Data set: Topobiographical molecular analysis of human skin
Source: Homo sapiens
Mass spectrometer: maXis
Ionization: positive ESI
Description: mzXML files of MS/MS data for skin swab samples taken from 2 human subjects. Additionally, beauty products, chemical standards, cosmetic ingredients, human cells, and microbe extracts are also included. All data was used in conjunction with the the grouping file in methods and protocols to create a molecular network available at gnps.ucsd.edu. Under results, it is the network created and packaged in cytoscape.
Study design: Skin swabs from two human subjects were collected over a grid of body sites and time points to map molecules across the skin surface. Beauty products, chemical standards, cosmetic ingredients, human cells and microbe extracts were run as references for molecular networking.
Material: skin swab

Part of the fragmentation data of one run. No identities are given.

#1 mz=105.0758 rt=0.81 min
Mass,I (%)
103.054,100
102.049,12

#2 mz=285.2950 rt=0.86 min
Mass,I (%)
103.072,100
187.166,87
129.091,85
145.120,79
111.084,77
229.218,75
125.134,67
191.178,60
97.100,56
135.117,52
89.058,46
170.161,44
247.250,44
122.095,42
150.123,42
153.130,42
240.081,42
245.107,42
117.090,40
233.209,40
283.138,40
139.114,38
139.143,38
149.135,38
168.144,38
230.183,38
118.090,37
140.149,37

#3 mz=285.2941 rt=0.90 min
Mass,I (%)
215.199,100
117.091,79
247.242,74
243.231,72
173.152,70
139.113,64
137.127,62
195.174,62
113.064,55
187.170,55
105.069,53
188.179,53
265.132,53
154.133,51
201.196,51
264.084,51
121.104,49
210.192,47
226.009,47
123.113,45
223.247,45
145.123,43
145.968,43
181.159,43
229.222,43
235.038,43
122.102,40
135.114,40

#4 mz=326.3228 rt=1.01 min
Mass,I (%)
285.278,100
286.281,25
303.286,23
267.272,16
123.116,12
89.062,9
139.113,8
233.215,7
267.055,7
268.288,7
275.166,7
280.046,7
165.164,7
187.179,7
109.097,6
149.134,6
150.136,6
231.077,6
284.299,6
107.087,6
127.000,6
153.167,6
160.141,6
191.186,6
249.257,5
304.299,5

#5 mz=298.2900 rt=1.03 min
Mass,I (%)
257.248,100
239.237,21
275.257,20
258.249,17
276.261,11
103.075,11
139.108,10
109.103,9
240.242,9
123.117,8
121.102,8
111.079,7
153.127,6
234.084,6
281.088,6
137.132,6
207.059,6
97.099,6
157.119,6
181.163,6
196.174,6
221.228,6
113.095,5
191.167,5
219.214,5
119.093,5
145.121,5
183.057,5

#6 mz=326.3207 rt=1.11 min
Mass,I (%)
285.279,100
303.287,18
117.092,18
267.266,16
286.285,16
95.084,14
135.118,9
267.156,9
93.123,8
282.280,8
287.283,8
137.134,8
154.128,8
171.171,8
235.984,8
265.906,8
103.073,8
201.181,8
324.227,8
98.105,7
264.886,7
307.100,7
324.144,7
123.017,7
215.196,7
284.896,7
187.169,6
268.265,6

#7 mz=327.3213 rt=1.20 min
Mass,I (%)
285.280,100
286.281,27
267.268,20
304.293,13
177.166,11
287.289,10
303.291,9
201.187,9
306.988,8
294.003,8
205.192,7
229.220,7
167.148,7
187.167,7
245.092,7
285.334,7
305.298,7
139.118,6
171.041,6
215.202,6
97.097,6
117.090,6
181.083,6
208.219,6
267.159,6
131.105,5
268.267,4

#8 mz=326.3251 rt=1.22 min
Mass,I (%)
285.279,100
303.290,38
286.281,31
267.267,14
139.108,9
243.221,8
268.271,8
259.125,7
201.191,7
225.215,7
97.103,7
111.079,6
179.173,6
109.101,6
187.193,6
303.220,6
137.985,6
153.172,6
196.175,6
149.134,6
304.291,6
215.198,5
163.152,4

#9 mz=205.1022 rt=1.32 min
Mass,I (%)
188.071,100
146.059,24
189.074,13
115.054,11
117.058,11
118.065,10
143.073,10
130.065,8
144.077,8
159.091,6

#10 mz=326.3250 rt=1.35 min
Mass,I (%)
285.278,100
286.284,44
303.288,21
267.269,14
109.101,10
193.193,8
287.290,8
304.289,8
93.069,6
111.118,6
218.893,6
125.130,5
136.070,5
125.092,5
135.113,5
255.039,5
267.230,5
163.154,5
205.101,5
209.190,5
215.201,5
235.953,5
123.120,5
195.176,5
201.186,5
266.847,5
131.109,4
143.107,4

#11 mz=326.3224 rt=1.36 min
Mass,I (%)
285.278,100
303.287,15
286.283,15
267.266,13
287.280,11
215.201,10
137.148,10
137.130,8
115.075,7
151.150,7
219.211,7
187.163,6
107.082,6
121.098,6
268.286,6
105.071,5
205.197,5
233.213,5
268.040,5
141.026,5
248.233,5
249.258,5
83.944,5
111.116,5
130.086,5
207.964,5
283.263,5
95.085,4

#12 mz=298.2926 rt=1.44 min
Mass,I (%)
257.247,100
258.249,26
239.236,20
275.258,17
240.237,12
139.108,10
221.220,10
231.086,7
112.121,7
179.175,7
95.086,7
187.167,7
103.076,6
137.135,6
149.129,6
157.119,6
215.201,6
123.117,6
151.146,6
177.148,6
262.919,6
127.151,6
158.130,6

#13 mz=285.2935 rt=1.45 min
Mass,I (%)
103.075,100
187.173,78
149.135,71
247.228,57
97.098,49
131.108,46
163.149,43
229.218,40
265.247,39
215.198,36
201.183,34
283.152,34
113.135,31
125.094,31
127.112,29
177.162,29
136.125,28
143.141,28
112.083,27
115.074,27
123.127,27
135.117,27
191.181,27
215.086,27
111.077,25
114.061,25
168.141,25
181.190,25

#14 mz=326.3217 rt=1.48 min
Mass,I (%)
285.277,100
286.283,21
303.289,20
123.116,11
139.113,10
267.269,9
149.128,7
118.082,7
131.104,6
187.177,6
248.242,6
101.059,6
138.132,6
183.103,6
249.261,6
165.095,6
227.200,6
268.268,6
292.875,6
93.078,5
95.084,5
97.101,5
111.117,5
137.134,5
140.988,5
191.178,5
288.118,5
229.214,4

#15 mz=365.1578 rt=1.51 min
Mass,I (%)
243.099,100
205.090,67
184.100,62
339.140,59
263.083,56
307.190,51
363.178,51
252.049,46

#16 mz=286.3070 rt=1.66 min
Mass,I (%)
159.136,100
215.199,76
125.096,62
109.099,45
139.111,43
153.127,43
93.069,41
268.263,41
97.066,40
132.110,40
125.141,38
140.116,38
201.183,38
267.172,38
111.112,36
143.107,36
187.173,36
101.059,35
165.169,35
199.168,35
229.211,35
242.107,35
244.240,35
110.109,33
171.114,33
173.156,33
213.180,33
237.228,33

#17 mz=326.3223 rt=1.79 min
Mass,I (%)
285.278,100
303.289,24
286.281,16
267.266,12
304.294,8
138.137,8
95.084,6
268.273,6
111.119,5
247.246,5
137.132,5
103.073,4
228.109,4
195.176,4
206.090,4
283.932,4
122.104,4
232.072,4

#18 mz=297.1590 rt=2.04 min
Mass,I (%)
257.248,100
275.257,44
279.132,38
280.120,36
169.060,30
258.249,29
295.155,21
103.078,20
195.037,19
173.154,18
239.233,18
211.069,16
183.095,14
159.149,13
219.105,12
124.121,11
151.049,11
152.017,11
95.084,10
165.103,10
203.031,10
221.087,10
262.107,10
276.260,10
169.099,10
172.038,10
216.201,10
223.229,10

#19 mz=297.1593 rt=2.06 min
Mass,I (%)
257.249,100
279.130,58
280.120,35
169.056,27
239.237,26
151.048,23
281.116,23
275.258,18
252.122,17
276.258,15
123.117,15
195.034,12
211.073,12
240.243,11
95.090,11
166.085,10
254.062,10
258.247,10
153.131,10
167.145,10
197.189,10
232.900,10
171.098,9
255.102,9
295.149,9
109.101,9
171.031,9
201.187,9

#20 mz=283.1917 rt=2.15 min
Mass,I (%)
133.086,100
177.111,21
134.088,17
103.076,10
221.142,10
239.146,10
135.120,9
153.124,9
187.164,8
195.123,8
247.239,8
262.052,7
173.150,6
101.059,6
216.201,6
215.092,6
109.102,6
110.078,6
125.098,6
89.058,5
165.162,5
97.101,5
213.175,5
238.071,5
105.031,5
207.108,5
213.079,5
136.056,5

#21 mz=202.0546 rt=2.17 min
Mass,I (%)
131.060,100
112.085,43
175.031,41
182.053,36
159.071,30
118.047,28
144.999,28
170.070,28
128.944,25
200.154,25
200.201,25

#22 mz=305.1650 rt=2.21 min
Mass,I (%)
137.059,100
138.061,23
185.112,22
155.128,14
303.128,14
248.040,14
298.829,13
234.100,12
249.057,12
285.294,12
286.275,11
123.119,11
285.270,11
242.088,10
241.089,10
287.117,10
239.878,9
122.038,6
273.116,6

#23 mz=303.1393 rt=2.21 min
Mass,I (%)
137.059,100
122.034,25
138.060,18
169.063,14
181.061,12
286.292,11
147.830,10
153.132,10
94.046,9
177.055,9
95.045,9
185.113,9
244.215,9
139.066,9
208.042,9
242.045,9
300.216,9
136.073,8
187.060,8
197.058,8
253.087,8
273.908,8
103.073,8
142.036,8
182.074,8
273.112,8
284.173,8
301.154,8

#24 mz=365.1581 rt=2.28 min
Mass,I (%)
167.072,100
156.075,44
301.105,44
343.691,44
198.115,42
286.151,42
332.683,42
103.057,40
198.059,40
246.098,40
253.126,40
265.151,40
268.089,40
324.692,40
332.658,40
141.061,38
218.132,38
233.161,38
341.168,38
348.173,38
333.132,36
129.103,28

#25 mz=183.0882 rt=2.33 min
Mass,I (%)
111.039,100
163.031,89
145.016,84
159.969,84
181.081,77
126.046,64
141.960,61
162.069,61
95.036,57
98.977,55
179.024,55
143.050,52
145.044,52
161.066,50
165.090,50
120.992,48
139.987,48
167.101,45
97.969,43
142.997,41
146.019,36

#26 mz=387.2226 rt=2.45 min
Mass,I (%)
207.139,100
149.095,33
208.141,33
95.087,22
123.080,20
371.226,19
189.126,18
225.144,16
151.075,16
191.142,14
121.098,12
337.239,12
135.118,11
149.027,11
107.083,10
145.049,9
179.144,9
124.078,9
127.041,9
207.016,9
306.174,8
109.065,8
148.084,8
201.118,8
212.139,8
312.661,8
121.063,7
145.104,7

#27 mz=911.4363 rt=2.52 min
Mass,I (%)
467.188,100
468.189,29
171.049,9
284.160,9
744.188,9
110.071,8
235.080,8
448.208,8
471.040,8
237.149,7
351.088,7
415.099,7
266.136,7
378.913,7
570.932,7
605.086,7
265.148,7
283.152,7
450.096,7
449.185,6
469.194,5
446.211,5

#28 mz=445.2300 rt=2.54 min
Mass,I (%)
265.143,100
247.133,36
266.147,20
147.079,15
217.122,12
248.137,11
267.148,10
229.120,8
158.075,8
199.112,7
235.132,7
172.088,6
95.088,5
265.212,5
133.063,5
150.101,5
156.089,5
157.061,5
279.171,5
443.255,5
111.048,5
145.044,5
145.100,5
170.105,5
171.106,5
388.215,5
115.057,5
119.094,5

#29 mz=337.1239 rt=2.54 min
Mass,I (%)
217.140,100
277.149,68
185.116,63
150.067,61
175.042,58
258.102,58
276.130,58
121.032,55
151.092,55
195.134,55
199.131,55
315.928,53

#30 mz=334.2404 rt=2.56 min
Mass,I (%)
215.128,100
149.060,48
216.131,19
217.142,15
150.059,12
199.128,10
105.032,9
195.977,9
97.101,8
147.116,8
281.155,8
125.063,8
129.975,7
132.082,7
186.129,7
319.102,7
107.084,7
130.066,7
223.137,7
105.000,7
106.979,7
109.100,7
171.098,7
291.197,7
111.043,6
160.131,6
314.167,6

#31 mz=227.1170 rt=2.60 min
Mass,I (%)
161.063,100
128.953,80
204.966,70
222.188,58
117.071,54
126.048,54
225.109,54
145.020,46
193.063,46
216.061,46
181.039,44
133.106,42
139.052,42
215.036,42
142.981,40
163.027,40
139.068,38
146.959,38
147.072,38
181.102,38
189.043,38
207.140,38
207.060,36
186.955,32

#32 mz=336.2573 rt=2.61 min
Mass,I (%)
217.144,100
199.132,47
99.078,12
162.031,12
301.164,11
156.059,11
265.115,11
166.085,10
163.007,10
293.063,10
276.064,9
228.121,9
319.177,9
155.107,8
318.236,7

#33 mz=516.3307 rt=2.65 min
Mass,I (%)
499.277,100
500.282,28
177.113,19
148.058,16
169.094,13
133.087,12
501.289,12
169.076,11
261.138,10
349.194,10
102.051,10
355.107,10
199.074,9
201.125,9
393.207,9
99.044,9
129.100,9
160.990,9
272.124,9
305.155,9
307.163,9
394.224,9
479.579,9
131.069,8
196.997,8
244.128,8
256.068,8
267.152,8

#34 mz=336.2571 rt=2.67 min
Mass,I (%)
217.142,100
218.147,35
109.100,17
181.059,14
200.134,12
143.068,11
242.147,11
317.212,11
317.117,10
232.087,10
96.956,9
288.054,9
315.713,9
326.148,9
109.068,9
177.095,9
189.091,9
276.150,9
146.112,8
155.102,8
168.059,8
334.222,8
318.222,7
199.134,7

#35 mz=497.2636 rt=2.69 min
Mass,I (%)
464.525,100
181.051,96
132.103,93
110.073,89
252.085,89
153.058,85
237.038,82
326.123,82
462.107,82
129.102,78
243.125,78
263.131,78
336.035,78
422.242,78
116.073,74
203.135,74
492.941,74
275.081,70
289.070,70
338.101,70
477.206,70

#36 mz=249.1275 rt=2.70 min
Mass,I (%)
189.090,100
227.101,72
129.070,67
161.104,67
159.080,66
103.055,64
204.076,64
116.059,63
128.062,58
143.047,58
231.103,49
144.057,43
221.063,40
188.084,39
161.059,37
158.100,36
191.120,36
153.054,34
163.074,34
171.042,34
208.934,34
220.112,34
130.075,33
133.108,33
163.022,33
193.079,33
114.043,31
127.052,31

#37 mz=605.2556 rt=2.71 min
Mass,I (%)
250.115,100
129.104,74
249.107,68
603.194,66
251.116,62
483.658,55
365.133,53
110.071,47
267.158,47
316.130,47
185.059,45
521.183,45
105.067,43
376.043,43
221.119,42
246.145,42
275.054,42
421.071,42
120.079,40
204.092,40
231.107,40
249.152,40
472.223,40
518.228,40
330.843,38
519.184,38
602.711,38
471.079,36

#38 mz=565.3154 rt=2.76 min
Mass,I (%)
545.303,100
507.499,93
311.197,55
545.339,50
563.281,48
320.995,45
465.239,45
511.655,45
547.780,45
351.233,43
126.055,41
328.756,41
341.230,41
369.147,41
375.091,41
539.243,41
562.330,41
238.114,39
265.135,39
347.124,39
432.207,39
512.168,39
519.156,39
546.313,39
207.102,38
308.128,38
337.102,38
451.996,38

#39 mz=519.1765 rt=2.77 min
Mass,I (%)
503.306,100
504.310,31
177.112,16
133.085,12
459.280,7
505.316,7
415.259,7
265.165,7
507.499,5

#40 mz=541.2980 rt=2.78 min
Mass,I (%)
219.104,100
181.049,94
484.742,56
536.812,45
397.099,44
344.107,42
283.075,41
507.995,41
199.129,39
462.150,39
133.088,36
415.135,36
173.080,34
190.132,34
297.134,34
419.172,34
145.004,33
388.168,33
424.091,33
467.921,33
481.557,33
498.497,33
525.960,33
126.068,31
159.081,31
187.055,31
217.094,31
449.122,31

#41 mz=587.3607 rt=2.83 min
Mass,I (%)
133.087,100
177.112,40
125.059,38
305.161,38
393.195,34
367.209,31
131.072,30
349.187,29
175.087,28
201.106,28
134.089,27
155.070,27
243.123,27
221.134,26
197.077,25
306.162,25
144.081,22
217.106,22
287.155,22
218.135,21
506.702,20
580.813,20
384.697,19
462.197,19
585.281,19
221.040,19
283.082,19
119.047,18

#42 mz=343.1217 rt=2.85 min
Mass,I (%)
181.049,100
163.076,26
199.060,16
325.093,13
182.052,13
105.035,9
145.053,7
326.100,6
153.053,5
164.083,5
341.191,5
341.261,5
321.101,5
138.037,4

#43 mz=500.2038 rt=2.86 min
Mass,I (%)
181.048,100
343.103,19
344.104,12
326.098,12
120.081,8
260.003,8
417.679,7
138.027,7
140.045,7
498.242,7
110.034,7
325.084,6
360.168,6
134.989,6
171.070,6
179.069,6
318.978,6
110.073,6
181.975,6
235.102,6
257.170,6
278.053,6
108.021,5
182.047,5

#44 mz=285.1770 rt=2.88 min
Mass,I (%)
243.231,100
269.135,97
232.124,79
153.046,74
103.075,68
265.254,68
102.065,65
225.115,62
240.966,62
95.047,56
111.116,56
145.099,56
149.097,56
167.070,56
244.232,56
270.153,56
211.130,47
283.151,41

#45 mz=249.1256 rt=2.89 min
Mass,I (%)
187.077,100
159.082,98
189.034,96
231.102,96
115.056,64
128.060,62
129.077,55
151.986,55
189.090,55
175.074,53
204.082,53
166.047,51
233.081,51
117.069,49
155.070,49
191.013,49
209.941,49
124.042,47
220.098,47
247.090,47
112.114,45
141.070,45
169.063,45
176.046,45
232.081,45
247.172,45
116.996,43
161.094,43

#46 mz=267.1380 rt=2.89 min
Mass,I (%)
249.111,100
250.117,44
125.099,19
128.061,18
95.084,15
142.077,15
127.077,11
189.056,11
115.054,10
144.059,9
204.065,9
214.008,9
165.085,9
171.075,9
250.267,9
216.075,9
117.069,8
161.093,8
171.041,8
109.104,8
113.059,8
173.099,8
250.157,8
265.140,8
131.047,7
187.079,7
205.091,7
219.099,7

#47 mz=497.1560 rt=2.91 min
Mass,I (%)
181.050,100
343.102,34
182.053,13
325.091,11
337.106,11
298.163,10
199.060,8
272.137,7
374.368,7
469.259,7
123.052,7
440.234,7
200.064,7
110.038,6
138.029,6
140.043,6
120.079,6
153.055,6
198.084,6
170.060,6
351.207,6
457.290,6
168.043,6
221.146,6
286.171,6
303.085,6
331.075,6
431.146,6

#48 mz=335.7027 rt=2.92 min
Mass,I (%)
327.171,100
327.671,33
305.154,27
316.189,25
252.124,17
99.048,17
263.138,16
317.088,16
282.122,16
100.050,15
317.191,15
328.162,15
144.076,14
151.076,14
183.074,14
216.081,14
313.139,14
287.090,14
316.678,14
261.833,13
284.146,13
296.144,13
307.187,13
133.088,13
141.960,13
159.058,13
208.096,13
217.117,13

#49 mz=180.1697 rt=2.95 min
Mass,I (%)
163.133,100
107.070,80
154.075,38
126.043,21
119.054,15
164.136,14
101.095,11
163.027,10
145.018,8
175.063,7
160.091,6
128.057,6
113.031,6
98.974,5
111.009,5
157.052,4

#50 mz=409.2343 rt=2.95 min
Mass,I (%)
247.084,100
265.095,52
147.034,17
131.037,14
193.068,12
219.089,12
113.025,11
248.085,11
185.116,11
201.080,10
237.099,10
129.021,10
149.049,9
111.014,8
213.183,7
319.095,7
151.046,7
328.151,7
407.173,7
296.124,7
175.067,6
371.176,6
157.060,6
186.118,6
389.136,6
274.115,6
338.086,6
115.026,6

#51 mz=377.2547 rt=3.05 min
Mass,I (%)
371.197,100
360.207,71
368.724,50
360.710,43
371.704,42
369.223,22
193.087,17
252.127,15
177.090,14
372.199,14
282.123,12
221.115,11
295.184,11
361.215,11
327.185,11
375.197,10
225.167,10
278.110,10
120.997,9
157.082,9
241.139,9
274.143,9
303.138,9
329.182,9
231.113,8
260.125,8
305.161,8
310.084,8
